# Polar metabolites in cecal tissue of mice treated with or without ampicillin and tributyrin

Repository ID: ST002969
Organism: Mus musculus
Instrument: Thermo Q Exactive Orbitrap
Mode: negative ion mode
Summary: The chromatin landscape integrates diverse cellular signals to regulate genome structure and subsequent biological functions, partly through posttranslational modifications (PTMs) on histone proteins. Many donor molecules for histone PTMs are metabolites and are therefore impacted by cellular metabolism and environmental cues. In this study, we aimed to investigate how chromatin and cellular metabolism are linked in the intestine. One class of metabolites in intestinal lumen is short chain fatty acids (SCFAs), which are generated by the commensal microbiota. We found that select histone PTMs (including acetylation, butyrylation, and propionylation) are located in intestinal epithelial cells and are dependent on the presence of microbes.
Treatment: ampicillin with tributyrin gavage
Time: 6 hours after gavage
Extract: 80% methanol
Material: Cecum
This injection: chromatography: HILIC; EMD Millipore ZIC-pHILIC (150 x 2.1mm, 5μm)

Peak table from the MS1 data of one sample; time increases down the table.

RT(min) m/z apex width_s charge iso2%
22.86 126.031 1.1e5 77 1 -
22.86 121.030 9.5e4 97 - -
22.86 146.046 7.5e4 281 - -
22.86 116.035 7.3e4 8 - -
22.99 106.041 2.7e5 8 - -
22.99 94.981 9.4e4 63 - -
22.99 107.036 6.5e4 6 - -
22.99 136.052 3.9e4 89 - -
23.12 116.035 7.4e4 26 - -
23.38 103.040 2.0e5 119 1 -
23.38 125.036 1.1e5 165 - -
23.38 116.035 8.1e4 32 - -
23.38 73.001 7.3e4 48 - -
23.45 60.977 3.6e4 22 - -
23.48 118.966 7.3e4 200 - -
23.48 107.036 5.7e4 16 - -
23.55 117.056 4.0e4 505 - -
23.55 61.008 3.6e4 20 - -
23.62 146.961 1.3e5 151 - -
23.68 130.984 6.3e4 180 - -
23.71 106.041 2.2e5 8 - -
23.85 61.008 3.7e4 6 - -
23.91 142.051 4.5e4 483 - -
24.01 118.966 7.9e4 141 - -
24.14 116.035 7.9e4 18 - -
24.14 129.039 3.6e4 467 - -
24.24 73.001 6.9e4 14 - -
24.24 107.036 4.2e4 18 - -
24.28 128.960 1.9e5 224 - -
24.41 106.041 1.9e5 10 - -
24.41 107.036 6.4e4 8 - -
24.41 92.007 4.8e4 684 - -
24.44 116.035 7.8e4 16 - -
24.57 73.002 6.9e4 16 - -
24.64 146.046 8.3e4 75 - -
24.71 127.015 5.6e4 40 - -
24.84 242.944 6.0e4 365 - -
24.87 115.040 8.3e4 79 - -
24.94 159.979 5.8e4 321 - -
24.97 226.966 8.1e4 395 - -
25.00 126.031 1.1e5 121 - -
25.00 116.035 8.3e4 54 - -
25.04 60.977 3.6e4 26 - -
25.10 103.040 1.8e5 85 - -
25.10 121.030 8.3e4 75 - -
25.14 206.973 1.3e5 220 - -
25.20 130.051 7.9e4 371 - -
25.20 73.001 7.1e4 38 - -
25.20 107.036 4.2e4 12 - -
25.33 130.984 7.2e4 194 - -
25.33 73.001 5.1e4 6 - -
25.37 112.052 1.0e5 52 - -
25.40 146.961 1.5e5 198 - -
25.57 106.041 2.0e5 12 - -
25.57 107.036 6.1e4 14 - -
25.70 73.001 7.0e4 28 - -
25.70 240.893 4.7e4 24 - -
25.76 112.052 1.0e5 67 - -
25.80 116.035 8.2e4 73 - -
25.80 121.030 7.7e4 20 - -
25.93 131.035 5.0e4 467 - -
26.00 127.015 6.1e4 137 - -
26.03 130.051 7.0e4 18 - -
26.03 117.929 5.9e4 83 - -
26.13 146.046 9.2e4 40 - -
26.16 126.031 1.0e5 42 - -
26.16 118.966 6.6e4 26 - -
26.19 90.028 9.1e4 137 - -
26.23 119.035 3.6e4 62 - -
26.26 228.960 5.0e4 242 - -
26.26 118.051 5.0e4 228 - -
26.29 174.956 3.6e5 397 - -
26.29 125.036 1.0e5 97 - -
26.33 90.971 4.5e4 319 - -
26.39 107.036 7.6e4 10 - -
26.39 112.017 3.8e4 466 - -
26.43 73.001 6.9e4 32 - -
26.43 94.993 6.4e4 161 - -
26.46 150.983 3.1e5 284 - -
26.46 122.988 1.4e5 272 - -
26.46 200.965 4.4e4 224 - -
26.53 130.051 8.0e4 82 - -
26.56 126.031 1.1e5 78 - -
26.56 90.028 8.5e4 50 - -
26.59 146.046 7.7e4 36 - -
26.62 103.040 1.7e5 74 - -
26.69 160.976 6.6e4 355 - -
26.72 101.025 2.3e5 527 - -
26.82 116.035 7.1e4 48 - -
26.89 338.197 6.0e4 20 1 -
26.92 60.977 4.3e4 50 - -
26.99 89.941 4.5e4 74 - -
27.06 121.030 8.2e4 50 1 -
27.06 146.046 6.0e4 115 - -
27.09 115.040 8.8e4 127 - -
27.09 73.001 7.2e4 28 - -
27.09 145.052 5.7e4 8 - -
27.09 149.994 5.4e4 10 - -
27.12 107.036 1.9e5 10 - -
27.12 111.000 4.7e4 16 - -
27.15 90.010 8.3e4 20 - -
27.22 123.902 1.1e5 97 - -
27.22 61.008 4.7e4 18 - -
27.25 66.010 4.0e4 8 - -
27.32 94.981 1.4e5 32 - -
27.32 56.996 6.2e4 28 - -
27.32 61.008 5.3e4 8 - -
27.32 125.900 3.7e4 10 - -
27.35 190.955 5.0e4 87 - -
27.39 121.030 8.3e4 18 - -
27.42 61.009 5.1e4 6 - -
27.42 248.973 3.9e4 32 - -
27.45 125.036 1.2e5 44 - -
27.45 206.929 5.0e4 93 - -
27.49 125.900 3.6e4 14 - -
27.52 61.008 7.0e4 14 - -
27.52 95.025 6.5e4 458 - -
27.52 66.010 6.2e4 8 - -
27.52 91.030 4.7e4 20 - -
27.55 114.936 7.0e4 38 - -
27.55 122.036 4.1e4 18 - -
27.55 163.063 4.0e4 16 - -
27.55 124.052 3.7e4 26 - -
27.59 73.000 9.4e4 34 - -
27.59 149.994 4.0e4 8 - -
27.62 60.978 6.0e4 16 - -
27.69 112.052 2.0e5 50 1 -
27.69 61.008 8.7e4 12 - -
27.72 60.977 9.2e4 42 - -
27.75 114.936 7.9e4 12 - -
27.75 172.958 7.8e4 101 - -
27.79 96.970 1.3e5 55 - -
27.79 91.030 5.9e4 16 - -
27.79 66.010 5.1e4 8 - -
27.79 133.052 4.9e4 10 - -
27.82 149.994 4.1e4 8 - -
27.85 116.929 1.6e5 28 - -
27.89 61.008 9.1e4 10 - -
27.92 149.994 4.1e4 8 - -
27.92 60.931 3.7e4 36 - -
27.95 91.030 4.1e4 10 - -
27.98 60.977 1.0e5 16 - -
27.98 125.900 3.8e4 10 - -
28.02 121.030 9.1e4 63 - -
28.05 88.040 3.0e5 44 - -
28.05 61.008 1.1e5 14 - -
28.12 112.052 2.5e5 40 - -
28.18 132.057 2.6e5 8 - -
28.18 92.026 1.7e5 8 - -
28.18 145.052 1.7e5 8 - -
28.18 110.036 1.6e5 8 - -
28.18 125.036 1.4e5 99 - -
28.18 91.030 1.2e5 8 - -
28.18 121.052 1.1e5 8 - -
28.18 136.052 1.1e5 8 - -
28.18 133.052 1.0e5 8 - -
28.18 120.057 9.9e4 8 - -
28.18 148.052 9.0e4 8 - -
28.18 124.052 8.8e4 8 - -
28.18 131.036 8.8e4 6 - -
28.18 163.063 8.7e4 8 - -
28.18 118.041 8.4e4 8 - -
28.18 65.014 8.4e4 8 - -
28.18 171.067 8.2e4 8 - -
28.18 130.041 7.8e4 8 - -
28.18 122.036 7.6e4 8 - -
28.18 150.067 7.2e4 8 - -
28.18 159.067 7.1e4 6 - -
28.18 99.020 7.1e4 288 - -
28.18 105.046 6.6e4 8 - -
28.18 108.020 6.0e4 8 - -
28.18 134.072 5.5e4 8 - -
28.18 186.078 5.5e4 8 - -
28.18 149.994 5.3e4 14 - -
28.18 69.009 5.1e4 6 - -
28.18 96.057 5.0e4 8 - -
28.18 81.046 5.0e4 6 - -
28.18 93.009 3.8e4 8 - -
28.21 73.001 4.4e4 8 - -
28.28 73.000 1.3e5 22 - -
28.28 61.008 1.2e5 10 - -
28.28 60.931 4.8e4 16 - -
28.35 88.040 3.7e5 20 - -
28.38 73.001 1.5e5 16 - -
28.38 61.008 1.3e5 22 - -
28.48 148.052 6.4e4 24 - -
28.48 105.046 3.7e4 26 - -
28.51 145.052 1.5e5 18 - -
28.51 65.014 8.9e4 24 - -
28.51 91.030 8.2e4 26 - -
28.51 107.044 7.7e4 26 - -
28.51 66.010 7.5e4 10 - -
28.51 122.036 5.4e4 10 - -
28.51 124.052 5.1e4 20 - -
28.51 131.036 4.9e4 8 - -
28.51 157.052 4.5e4 16 - -
28.51 159.068 4.2e4 24 - -
28.51 303.233 3.6e4 55 - -
28.58 171.048 3.9e4 77 - -
28.61 61.008 8.2e4 8 - -
